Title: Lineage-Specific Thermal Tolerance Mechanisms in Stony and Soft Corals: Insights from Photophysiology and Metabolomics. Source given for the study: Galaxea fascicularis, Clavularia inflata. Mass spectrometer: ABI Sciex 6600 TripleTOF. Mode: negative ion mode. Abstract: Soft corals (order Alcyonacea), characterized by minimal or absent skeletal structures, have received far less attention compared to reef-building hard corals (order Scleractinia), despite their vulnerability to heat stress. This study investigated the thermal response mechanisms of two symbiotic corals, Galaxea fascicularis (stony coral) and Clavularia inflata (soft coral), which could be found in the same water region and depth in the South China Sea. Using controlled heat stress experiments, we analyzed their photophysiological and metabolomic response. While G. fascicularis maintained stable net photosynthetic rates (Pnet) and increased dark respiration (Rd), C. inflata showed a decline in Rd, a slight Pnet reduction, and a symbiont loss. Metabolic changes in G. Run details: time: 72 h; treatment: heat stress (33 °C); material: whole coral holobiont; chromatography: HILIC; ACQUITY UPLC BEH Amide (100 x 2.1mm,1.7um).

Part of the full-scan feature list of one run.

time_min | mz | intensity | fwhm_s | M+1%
2.41 | 921.561 | 2.1e6 | 3 | 45
2.41 | 884.601 | 1.8e6 | 4 | 87
2.41 | 183.067 | 8.7e5 | 75 | -
2.41 | 409.307 | 7.9e5 | 4 | -
2.41 | 93.046 | 7.4e5 | 34 | -
2.41 | 93.022 | 7.0e5 | 11 | -
2.41 | 873.622 | 6.7e5 | 7 | -
2.41 | 696.445 | 6.3e5 | 4 | -
2.41 | 136.999 | 5.7e5 | 7 | -
2.42 | 808.587 | 3.5e6 | 3 | -
2.42 | 780.523 | 2.8e6 | 5 | 49
2.42 | 248.080 | 2.6e6 | 5 | -
2.42 | 463.284 | 2.5e6 | 16 | 29
2.42 | 134.036 | 2.4e6 | 88 | -
2.42 | 794.568 | 1.9e6 | 5 | 52
2.42 | 99.009 | 1.8e6 | 17 | -
2.42 | 738.542 | 1.8e6 | 7 | -
2.42 | 352.221 | 1.6e6 | 17 | -
2.42 | 238.012 | 1.1e6 | 9 | -
2.42 | 469.294 | 9.9e5 | 15 | -
2.42 | 107.044 | 8.5e5 | 40 | -
2.42 | 788.521 | 8.3e5 | 3 | -
2.42 | 73.041 | 8.3e5 | 38 | -
2.42 | 123.056 | 6.7e5 | 7 | -
2.42 | 140.035 | 6.6e5 | 22 | -
2.43 | 113.024 | 5.4e6 | 30 | -
2.43 | 969.522 | 5.0e6 | 4 | 67
2.43 | 764.524 | 3.6e6 | 5 | 44
2.43 | 129.019 | 2.6e6 | 7 | -
2.43 | 177.041 | 1.8e6 | 8 | -
2.43 | 724.529 | 1.7e6 | 5 | -
2.43 | 358.177 | 1.6e6 | 6 | -
2.43 | 665.395 | 7.7e5 | 6 | -
2.43 | 119.061 | 6.7e5 | 7 | -
2.43 | 158.036 | 6.0e5 | 16 | -
2.45 | 667.410 | 9.7e6 | 8 | 40
2.45 | 111.009 | 8.9e5 | 34 | -
2.45 | 124.002 | 7.6e5 | 34 | -
2.45 | 148.052 | 6.9e5 | 32 | -
2.45 | 1019.592 | 6.7e5 | 3 | -
2.45 | 393.192 | 5.5e5 | 5 | -
2.46 | 673.345 | 5.5e6 | 15 | 41
2.46 | 94.013 | 7.6e5 | 38 | -
2.46 | 1087.559 | 5.0e5 | 5 | -
2.47 | 870.624 | 8.2e6 | 3 | 58
2.47 | 929.527 | 7.8e6 | 15 | 64
2.47 | 275.202 | 6.4e6 | 15 | -
2.47 | 87.009 | 5.8e6 | 38 | -
2.47 | 796.587 | 5.3e6 | 3 | 53
2.47 | 853.609 | 4.9e6 | 4 | -
2.47 | 85.029 | 2.9e6 | 26 | -
2.47 | 109.041 | 2.7e6 | 42 | -
2.47 | 118.041 | 2.6e6 | 98 | -
2.47 | 655.334 | 1.7e6 | 14 | -
2.47 | 989.550 | 1.6e6 | 16 | -
2.47 | 993.581 | 7.1e5 | 7 | -
2.47 | 185.058 | 6.7e5 | 7 | -
2.47 | 714.024 | 6.3e5 | 3 | -
2.48 | 856.602 | 2.5e6 | 4 | -
2.48 | 315.197 | 2.1e6 | 8 | -
2.48 | 900.597 | 1.6e6 | 4 | 70
2.48 | 142.041 | 1.6e6 | 52 | -
2.48 | 883.581 | 1.4e6 | 3 | -
2.48 | 839.588 | 1.2e6 | 3 | -
2.48 | 536.308 | 1.1e6 | 11 | -
2.48 | 289.181 | 8.8e5 | 9 | -
2.48 | 937.586 | 8.7e5 | 11 | -
2.48 | 583.315 | 8.3e5 | 6 | -
2.48 | 492.206 | 8.3e5 | 3 | -
2.48 | 695.043 | 8.1e5 | 5 | -
2.48 | 696.044 | 8.0e5 | 4 | -
2.48 | 712.025 | 7.5e5 | 7 | -
2.48 | 185.083 | 6.7e5 | 17 | -
2.48 | 120.032 | 6.5e5 | 28 | -
2.48 | 117.029 | 6.3e5 | 9 | -
2.48 | 149.047 | 5.9e5 | 9 | -
2.48 | 927.511 | 5.4e5 | 11 | -
2.49 | 796.513 | 3.3e6 | 4 | 54
2.49 | 559.474 | 2.6e6 | 5 | 35
2.49 | 1085.552 | 1.7e6 | 9 | 63
2.49 | 770.196 | 1.1e6 | 3 | -
2.49 | 826.560 | 9.7e5 | 3 | -
2.49 | 193.087 | 9.3e5 | 14 | -
2.49 | 825.582 | 8.9e5 | 7 | -
2.49 | 911.573 | 6.5e5 | 7 | -
2.50 | 97.029 | 4.3e6 | 83 | -
2.50 | 869.604 | 3.5e6 | 4 | -
2.50 | 119.025 | 1.5e6 | 86 | -
2.50 | 250.094 | 1.1e6 | 4 | -
2.50 | 811.569 | 1.0e6 | 7 | -
2.50 | 561.489 | 9.7e5 | 5 | -
2.50 | 587.505 | 8.4e5 | 3 | -
2.50 | 713.025 | 7.4e5 | 6 | -
2.50 | 310.116 | 7.4e5 | 3 | -
2.50 | 197.058 | 6.9e5 | 7 | -
2.51 | 886.619 | 5.0e6 | 5 | 61
2.51 | 812.582 | 4.1e6 | 5 | 48
2.51 | 581.300 | 3.4e6 | 13 | 30
2.51 | 872.602 | 1.6e6 | 4 | 57
2.51 | 547.474 | 1.5e6 | 4 | -
2.51 | 741.507 | 1.1e6 | 3 | -
2.51 | 180.030 | 1.1e6 | 5 | -
2.51 | 200.057 | 1.0e6 | 12 | -
2.51 | 798.567 | 9.9e5 | 3 | -
2.51 | 192.031 | 9.6e5 | 32 | -
2.51 | 453.265 | 9.1e5 | 7 | -
2.51 | 154.948 | 8.6e5 | 13 | -
2.51 | 907.542 | 8.5e5 | 11 | -
2.51 | 203.983 | 8.4e5 | 11 | -
2.51 | 531.273 | 7.8e5 | 3 | -
2.52 | 725.211 | 6.3e6 | 9 | 58
2.52 | 133.052 | 1.6e6 | 80 | -
2.52 | 865.509 | 1.6e6 | 6 | 52
2.52 | 481.293 | 1.4e6 | 13 | -
2.52 | 183.016 | 1.3e6 | 9 | -
2.52 | 549.489 | 1.2e6 | 6 | -
2.52 | 561.178 | 1.2e6 | 9 | -
2.52 | 557.458 | 1.1e6 | 6 | -
2.52 | 796.551 | 1.0e6 | 5 | -
2.52 | 571.474 | 8.9e5 | 3 | -
2.52 | 80.002 | 8.9e5 | 37 | -
2.52 | 639.379 | 6.7e5 | 8 | -
2.52 | 787.513 | 6.6e5 | 12 | -
2.52 | 569.300 | 6.5e5 | 6 | -
2.53 | 82.041 | 4.6e6 | 63 | -
2.53 | 95.025 | 2.8e6 | 84 | -
2.53 | 521.289 | 2.2e6 | 11 | -
2.53 | 810.566 | 1.8e6 | 7 | -
2.53 | 565.521 | 1.1e6 | 7 | -
2.53 | 858.589 | 1.0e6 | 3 | -
2.53 | 692.201 | 9.6e5 | 5 | -
2.53 | 519.442 | 8.2e5 | 4 | -
2.53 | 768.518 | 8.1e5 | 3 | -
2.53 | 209.058 | 8.0e5 | 50 | -
2.53 | 863.495 | 7.5e5 | 9 | -
2.53 | 94.030 | 7.2e5 | 34 | -
2.53 | 146.036 | 7.0e5 | 28 | -
2.53 | 284.268 | 6.7e5 | 7 | -
2.53 | 77.014 | 6.2e5 | 12 | -
2.53 | 337.166 | 5.3e5 | 7 | -
2.53 | 175.026 | 5.2e5 | 10 | -
2.54 | 667.205 | 7.6e6 | 8 | 53
2.54 | 141.017 | 6.5e6 | 35 | -
2.54 | 82.030 | 5.0e6 | 102 | -
2.54 | 311.296 | 2.2e6 | 7 | -
2.54 | 991.571 | 2.1e6 | 9 | 54
2.54 | 166.995 | 2.0e6 | 14 | -
2.54 | 551.505 | 1.9e6 | 5 | -
2.54 | 675.358 | 1.4e6 | 13 | -
2.54 | 137.036 | 1.4e6 | 40 | -
2.54 | 607.184 | 1.3e6 | 8 | -
2.54 | 734.551 | 1.3e6 | 4 | -
2.54 | 990.553 | 1.2e6 | 12 | -
2.54 | 839.495 | 1.1e6 | 5 | -
2.54 | 281.089 | 1.0e6 | 3 | -
2.54 | 783.217 | 1.0e6 | 5 | -
2.54 | 238.990 | 9.7e5 | 11 | -
2.54 | 141.004 | 9.0e5 | 12 | -
2.54 | 155.021 | 8.9e5 | 7 | -
2.54 | 761.173 | 8.0e5 | 3 | -
2.54 | 449.231 | 7.9e5 | 13 | -
2.54 | 585.489 | 5.9e5 | 5 | -
2.54 | 630.415 | 5.2e5 | 3 | -
2.56 | 112.015 | 4.0e6 | 89 | -
2.56 | 168.015 | 3.4e6 | 13 | -
2.56 | 105.046 | 3.3e6 | 97 | -
2.56 | 342.265 | 3.1e6 | 3 | -
2.56 | 129.056 | 2.7e6 | 11 | -
2.56 | 521.458 | 2.6e6 | 6 | 38
2.56 | 637.282 | 2.5e6 | 7 | 36
2.56 | 183.993 | 1.5e6 | 13 | -
2.56 | 195.103 | 1.3e6 | 16 | -
2.56 | 219.977 | 1.3e6 | 11 | -
2.56 | 533.458 | 1.0e6 | 5 | -
2.56 | 189.980 | 9.8e5 | 14 | -
2.56 | 608.187 | 8.8e5 | 7 | -
2.56 | 194.982 | 8.5e5 | 11 | -
2.56 | 539.250 | 8.2e5 | 9 | -
2.56 | 909.556 | 7.5e5 | 8 | -
2.56 | 1012.522 | 6.9e5 | 5 | -
2.56 | 112.040 | 6.5e5 | 9 | -
2.56 | 126.020 | 6.4e5 | 5 | -
2.56 | 297.280 | 5.8e5 | 5 | -
2.56 | 103.030 | 5.8e5 | 8 | -
2.57 | 537.489 | 5.6e6 | 5 | 31
2.57 | 627.285 | 5.5e6 | 12 | 32
2.57 | 523.474 | 4.9e6 | 7 | 39
2.57 | 171.103 | 4.5e6 | 7 | -
2.57 | 935.570 | 2.6e6 | 13 | 48
2.57 | 115.051 | 2.5e6 | 45 | -
2.57 | 535.474 | 1.8e6 | 5 | -
2.57 | 1013.542 | 1.6e6 | 11 | 67
2.57 | 74.025 | 1.2e6 | 35 | -
2.57 | 505.427 | 1.1e6 | 4 | -
2.57 | 653.253 | 1.1e6 | 4 | -
2.57 | 681.184 | 8.7e5 | 3 | -
2.57 | 169.016 | 8.7e5 | 13 | -
2.57 | 915.560 | 7.6e5 | 5 | -
2.57 | 188.005 | 6.8e5 | 11 | -
2.57 | 195.067 | 6.4e5 | 13 | -
2.57 | 73.029 | 5.4e5 | 3 | -
2.57 | 211.021 | 5.1e5 | 4 | -
2.58 | 236.992 | 6.1e6 | 13 | 15
2.58 | 283.264 | 2.9e6 | 59 | -
2.58 | 507.442 | 2.8e6 | 5 | 35
2.58 | 493.427 | 2.6e6 | 6 | 39
2.58 | 240.028 | 2.4e6 | 8 | -
2.58 | 174.993 | 2.2e6 | 11 | -
2.58 | 374.992 | 1.6e6 | 9 | -
2.58 | 902.612 | 1.5e6 | 5 | 58
2.58 | 283.029 | 9.7e5 | 8 | -
2.58 | 671.329 | 9.6e5 | 9 | -
2.58 | 85.001 | 8.7e5 | 32 | -
2.58 | 829.578 | 8.5e5 | 4 | -
2.58 | 575.253 | 8.5e5 | 3 | -
2.58 | 246.008 | 7.7e5 | 13 | -
2.58 | 299.006 | 7.1e5 | 7 | -
2.58 | 379.004 | 6.2e5 | 5 | -
2.58 | 139.040 | 5.0e5 | 6 | -
2.59 | 509.458 | 8.3e6 | 4 | 34
2.59 | 495.442 | 5.4e6 | 5 | 34
2.59 | 359.015 | 4.2e6 | 9 | -
2.59 | 186.008 | 3.4e6 | 14 | -
2.59 | 798.527 | 2.8e6 | 12 | 49
2.59 | 242.070 | 2.7e6 | 4 | -
2.59 | 107.025 | 1.8e6 | 86 | -
2.59 | 483.274 | 1.7e6 | 4 | -
2.59 | 202.987 | 1.6e6 | 13 | -
2.59 | 479.411 | 1.5e6 | 4 | -
2.59 | 225.055 | 1.4e6 | 4 | -
2.59 | 1009.590 | 1.3e6 | 3 | -
2.59 | 220.996 | 1.3e6 | 13 | -
2.59 | 141.031 | 1.1e6 | 4 | -
2.59 | 553.426 | 9.7e5 | 3 | -
2.59 | 242.025 | 9.3e5 | 12 | -
2.59 | 341.999 | 9.2e5 | 10 | -
2.59 | 465.299 | 8.4e5 | 11 | -
2.59 | 157.036 | 7.7e5 | 7 | -
2.59 | 269.249 | 6.9e5 | 9 | -
2.59 | 152.047 | 6.5e5 | 22 | -
2.59 | 103.004 | 5.3e5 | 4 | -
2.60 | 254.070 | 7.4e6 | 4 | -
2.60 | 199.988 | 4.1e6 | 14 | -
2.60 | 194.050 | 3.3e6 | 3 | -
2.60 | 185.010 | 3.3e6 | 11 | -
2.60 | 96.960 | 3.0e6 | 6 | -
2.60 | 237.055 | 2.8e6 | 4 | -
2.60 | 467.411 | 2.6e6 | 4 | 27
2.60 | 482.261 | 2.0e6 | 5 | -
2.60 | 187.010 | 1.6e6 | 11 | -
2.60 | 98.036 | 9.8e5 | 43 | -
2.60 | 301.027 | 9.4e5 | 10 | -
2.60 | 174.002 | 8.4e5 | 11 | -
2.60 | 304.131 | 8.3e5 | 6 | -
2.60 | 672.460 | 8.3e5 | 3 | -
2.60 | 169.087 | 7.2e5 | 5 | -
2.60 | 653.318 | 6.7e5 | 3 | -
2.60 | 105.033 | 5.6e5 | 5 | -
2.61 | 695.441 | 7.0e6 | 3 | 47
2.61 | 481.427 | 6.3e6 | 4 | 28
2.61 | 983.574 | 5.9e6 | 4 | 61
2.61 | 343.037 | 2.8e6 | 8 | 34
2.61 | 987.602 | 1.1e6 | 4 | -
2.61 | 467.242 | 7.0e5 | 6 | -
2.61 | 677.373 | 6.7e5 | 6 | -
2.61 | 265.147 | 6.5e5 | 14 | -
2.61 | 169.995 | 6.0e5 | 8 | -
2.62 | 415.146 | 4.4e6 | 14 | 15
2.62 | 1039.547 | 3.1e6 | 7 | 70
2.62 | 1037.535 | 2.3e6 | 6 | -
2.62 | 110.168 | 2.1e6 | 5 | -
2.62 | 828.576 | 1.4e6 | 7 | -
2.62 | 360.017 | 1.2e6 | 10 | -
2.62 | 721.332 | 9.9e5 | 3 | -
2.62 | 656.337 | 9.5e5 | 13 | -
2.62 | 737.307 | 9.1e5 | 5 | -
2.62 | 379.124 | 8.1e5 | 6 | -
2.62 | 340.899 | 6.2e5 | 5 | -
2.63 | 397.135 | 8.0e6 | 15 | 21
2.63 | 301.217 | 7.6e6 | 17 | 24
2.63 | 192.959 | 6.8e6 | 7 | -
2.63 | 1017.578 | 6.3e6 | 7 | 44
2.63 | 1015.564 | 5.8e6 | 7 | 68
2.63 | 230.026 | 3.1e6 | 7 | -
2.63 | 681.350 | 2.4e6 | 7 | 36
2.63 | 194.956 | 2.3e6 | 7 | -
2.63 | 181.000 | 9.5e5 | 15 | -
2.63 | 106.396 | 8.0e5 | 8 | -
2.64 | 110.281 | 4.7e6 | 3 | -
2.64 | 1000.564 | 4.3e6 | 7 | 49
2.64 | 462.299 | 4.2e6 | 11 | -
2.64 | 159.966 | 2.6e6 | 5 | -
2.64 | 1049.476 | 1.9e6 | 4 | -
2.64 | 733.320 | 1.6e6 | 9 | -
2.64 | 878.568 | 1.2e6 | 4 | -
2.64 | 161.963 | 1.0e6 | 7 | -
2.64 | 106.172 | 9.8e5 | 3 | -
2.64 | 1018.527 | 7.6e5 | 3 | -
2.65 | 110.170 | 9.2e6 | 3 | 14
2.65 | 176.981 | 7.6e6 | 5 | 17
2.65 | 1015.499 | 3.4e6 | 3 | 87
2.65 | 1051.483 | 2.8e6 | 3 | -
2.65 | 1053.488 | 2.4e6 | 3 | -
2.65 | 665.394 | 1.0e6 | 3 | -
2.65 | 719.306 | 7.0e5 | 8 | -
2.66 | 110.505 | 6.4e6 | 4 | -
2.66 | 521.289 | 5.3e6 | 3 | 25
2.66 | 353.233 | 4.1e6 | 5 | 20
2.66 | 107.278 | 3.9e6 | 3 | -
2.66 | 154.934 | 3.7e6 | 15 | -
2.66 | 575.227 | 3.7e6 | 5 | 44
2.66 | 549.228 | 2.5e6 | 5 | -
2.66 | 110.616 | 2.0e6 | 4 | -
2.66 | 285.207 | 1.1e6 | 18 | -
2.66 | 121.052 | 1.1e6 | 88 | -
2.66 | 159.068 | 9.8e5 | 45 | -
2.66 | 720.304 | 9.0e5 | 9 | -
2.66 | 103.030 | 7.0e5 | 16 | -
2.68 | 152.937 | 4.8e6 | 15 | -
2.68 | 107.390 | 4.4e6 | 3 | -
2.68 | 367.213 | 2.6e6 | 9 | -
2.68 | 571.280 | 2.5e6 | 3 | -
2.68 | 463.303 | 1.1e6 | 11 | -
2.68 | 183.007 | 1.0e6 | 7 | -
2.68 | 381.192 | 8.5e5 | 15 | -
2.68 | 345.171 | 8.4e5 | 5 | -
2.68 | 440.338 | 8.3e5 | 5 | -
2.68 | 350.206 | 8.1e5 | 6 | -
2.68 | 137.994 | 7.5e5 | 5 | -
2.68 | 212.033 | 7.4e5 | 8 | -
2.68 | 722.316 | 6.1e5 | 5 | -
2.69 | 107.279 | 8.3e6 | 3 | 25
2.69 | 213.017 | 3.2e6 | 26 | -
2.69 | 1025.464 | 2.1e6 | 3 | -
2.69 | 172.063 | 1.9e6 | 38 | -
2.69 | 640.381 | 1.7e6 | 3 | -
2.69 | 629.210 | 1.3e6 | 5 | -
2.69 | 161.995 | 1.2e6 | 6 | -
2.69 | 156.931 | 1.2e6 | 11 | -
2.69 | 657.140 | 1.1e6 | 4 | -
2.69 | 451.180 | 1.1e6 | 6 | -
2.69 | 989.488 | 1.1e6 | 5 | 90
2.69 | 151.026 | 1.0e6 | 6 | -
2.69 | 208.063 | 6.9e5 | 13 | -
2.70 | 107.615 | 7.3e6 | 3 | 16
2.70 | 613.233 | 4.9e6 | 5 | 32
2.70 | 107.727 | 4.3e6 | 4 | 20
2.70 | 577.244 | 2.9e6 | 4 | 43
2.70 | 649.208 | 2.8e6 | 4 | -
2.70 | 651.205 | 2.1e6 | 5 | -
2.70 | 220.048 | 2.0e6 | 4 | -
2.70 | 107.725 | 1.9e6 | 4 | -
2.70 | 639.379 | 1.8e6 | 3 | -
2.70 | 665.185 | 1.8e6 | 5 | -
2.70 | 107.836 | 1.7e6 | 4 | -
2.70 | 243.992 | 1.7e6 | 13 | -
2.70 | 107.501 | 1.6e6 | 3 | -
2.70 | 347.186 | 1.2e6 | 8 | -
2.70 | 215.014 | 1.2e6 | 10 | -
2.70 | 319.167 | 1.1e6 | 7 | -
2.70 | 258.008 | 9.1e5 | 11 | -
2.70 | 831.587 | 8.2e5 | 7 | -
2.70 | 987.536 | 7.8e5 | 5 | -
2.70 | 193.000 | 7.7e5 | 11 | -
2.70 | 78.590 | 7.0e5 | 4 | -
2.71 | 168.914 | 3.2e6 | 13 | -
2.71 | 228.028 | 2.9e6 | 13 | -
2.71 | 182.930 | 2.4e6 | 5 | -
2.71 | 955.514 | 2.2e6 | 3 | -
2.71 | 687.337 | 1.9e6 | 9 | 42
2.71 | 135.895 | 1.7e6 | 20 | -
2.71 | 227.997 | 1.5e6 | 7 | -
2.71 | 165.031 | 1.5e6 | 11 | -
2.71 | 331.192 | 1.3e6 | 17 | -
2.71 | 71.463 | 1.1e6 | 4 | -
2.71 | 363.181 | 9.7e5 | 3 | -
2.71 | 174.043 | 8.9e5 | 51 | -
2.71 | 352.221 | 8.6e5 | 7 | -
2.71 | 98.976 | 8.6e5 | 10 | -
2.71 | 197.058 | 8.4e5 | 9 | -
2.71 | 195.042 | 6.4e5 | 5 | -
2.72 | 941.503 | 8.1e6 | 4 | 61
2.72 | 439.138 | 3.7e6 | 4 | 25
2.72 | 108.902 | 3.4e6 | 11 | -
2.72 | 483.274 | 3.2e6 | 3 | -
2.72 | 392.058 | 2.4e6 | 4 | -
2.72 | 953.504 | 2.1e6 | 4 | 69
2.72 | 170.911 | 2.1e6 | 15 | -
2.72 | 1011.528 | 1.8e6 | 15 | -
2.72 | 683.306 | 1.4e6 | 4 | -
2.72 | 939.490 | 1.2e6 | 3 | -
2.72 | 202.828 | 1.2e6 | 6 | -
2.72 | 161.842 | 1.1e6 | 3 | -
2.72 | 394.054 | 1.1e6 | 3 | -
2.72 | 264.781 | 5.2e5 | 9 | -
2.73 | 159.905 | 3.1e6 | 9 | -
2.73 | 497.325 | 2.2e6 | 3 | -
2.73 | 830.584 | 1.4e6 | 9 | -
2.73 | 711.312 | 1.3e6 | 7 | -
2.73 | 256.767 | 8.5e5 | 7 | -
